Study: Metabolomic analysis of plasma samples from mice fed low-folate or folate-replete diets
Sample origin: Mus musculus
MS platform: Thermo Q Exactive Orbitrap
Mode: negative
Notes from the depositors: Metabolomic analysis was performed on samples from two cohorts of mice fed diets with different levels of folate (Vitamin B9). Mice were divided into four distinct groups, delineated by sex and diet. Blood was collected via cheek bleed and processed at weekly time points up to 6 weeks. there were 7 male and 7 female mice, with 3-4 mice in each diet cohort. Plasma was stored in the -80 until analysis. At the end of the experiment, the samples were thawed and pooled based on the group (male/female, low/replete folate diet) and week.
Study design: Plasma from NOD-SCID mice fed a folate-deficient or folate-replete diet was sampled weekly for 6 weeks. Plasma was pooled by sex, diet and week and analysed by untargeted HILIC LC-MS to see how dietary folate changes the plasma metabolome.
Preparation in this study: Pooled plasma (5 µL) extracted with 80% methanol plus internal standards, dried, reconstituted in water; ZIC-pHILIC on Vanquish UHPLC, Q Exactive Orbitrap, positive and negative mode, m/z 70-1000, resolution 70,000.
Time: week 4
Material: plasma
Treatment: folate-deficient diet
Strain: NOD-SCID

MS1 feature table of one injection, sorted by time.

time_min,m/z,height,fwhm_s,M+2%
5.10,164.063,4.1e4,24,-
5.10,481.195,4.0e4,18,-
5.10,427.030,4.0e4,13,-
5.10,385.188,3.8e4,30,-
5.12,348.065,1.9e5,26,-
5.12,163.041,1.5e5,19,-
5.12,361.161,1.1e5,22,-
5.12,215.057,3.9e4,57,-
5.12,526.547,3.9e4,14,-
5.12,371.188,3.2e4,19,-
5.14,135.045,1.9e5,19,-
5.14,239.141,1.8e5,234,-
5.14,410.158,1.7e5,15,-
5.14,420.185,1.0e5,14,-
5.14,84.009,6.5e4,25,-
5.14,203.033,3.4e4,15,-
5.14,91.066,3.2e4,34,-
5.14,155.047,3.2e4,19,-
5.16,264.001,7.5e4,14,-
5.16,427.137,7.1e4,13,-
5.16,190.073,3.8e4,30,-
5.18,174.041,8.4e4,15,-
5.18,281.055,6.0e4,18,-
5.18,175.025,5.5e4,21,-
5.18,159.030,3.5e4,38,-
5.20,355.017,1.0e5,18,-
5.20,210.045,6.5e4,19,-
5.22,461.161,4.4e4,172,-
5.22,96.985,4.1e4,109,-
5.22,336.154,3.9e4,20,-
5.22,619.804,3.8e4,26,-
5.24,172.062,3.6e4,53,-
5.26,326.125,9.8e4,30,-
5.28,178.018,4.9e4,19,-
5.28,123.045,3.6e4,37,-
5.30,269.067,7.7e4,19,-
5.30,135.067,4.2e4,15,-
5.32,133.051,1.4e5,35,-
5.32,142.051,1.4e5,27,-
5.32,376.072,5.1e4,19,-
5.32,195.014,4.9e4,15,-
5.34,337.151,1.0e5,28,-
5.34,116.040,5.9e4,15,-
5.34,233.084,3.3e4,12,-
5.36,132.997,6.8e4,14,-
5.36,296.764,5.8e4,33,-
5.36,282.135,3.2e4,25,-
5.38,117.037,1.8e5,18,-
5.38,91.789,3.8e4,37,-
5.38,470.010,3.5e4,20,-
5.40,226.084,2.0e5,15,-
5.40,220.977,7.9e4,13,-
5.42,253.120,1.0e5,18,-
5.42,244.120,5.1e4,40,-
5.42,110.036,4.2e4,24,-
5.42,225.114,3.6e4,40,-
5.44,166.051,6.1e4,10,-
5.44,411.091,5.3e4,47,-
5.44,208.935,4.2e4,41,-
5.46,619.303,8.1e4,46,-
5.48,125.900,2.4e5,77,-
5.50,571.302,6.2e4,30,-
5.50,343.065,3.7e4,20,-
5.51,110.025,7.4e4,21,-
5.51,358.881,3.6e4,34,-
5.53,136.863,1.9e5,60,-
5.53,827.410,7.5e4,34,-
5.55,263.024,7.2e4,15,-
5.55,103.999,5.8e4,162,-
5.55,116.036,5.4e4,13,-
5.55,162.961,4.8e4,30,-
5.57,200.062,2.5e5,9,-
5.57,292.141,1.9e5,33,-
5.57,619.554,7.5e4,32,-
5.57,342.136,6.9e4,76,-
5.57,386.183,6.6e4,6,-
5.57,203.869,6.4e4,51,-
5.57,285.800,6.4e4,25,-
5.57,174.955,6.3e4,22,-
5.57,311.170,6.0e4,6,-
5.57,98.398,5.7e4,18,-
5.57,130.092,5.5e4,5,-
5.57,269.104,5.0e4,102,-
5.57,147.030,3.7e4,12,-
5.57,283.802,3.4e4,32,-
5.57,98.510,3.3e4,41,-
5.59,134.865,3.8e5,64,-
5.59,130.082,1.3e5,10,-
5.59,161.046,7.6e4,191,-
5.59,284.126,6.5e4,34,-
5.59,299.158,5.0e4,11,-
5.59,254.104,4.9e4,11,-
5.59,207.078,4.6e4,7,-
5.61,221.801,4.0e5,48,-
5.61,160.062,3.8e5,25,-
5.61,428.289,1.5e5,24,-
5.61,265.148,1.2e5,133,-
5.61,180.034,7.2e4,48,-
5.61,312.732,6.7e4,8,-
5.61,199.001,5.0e4,15,-
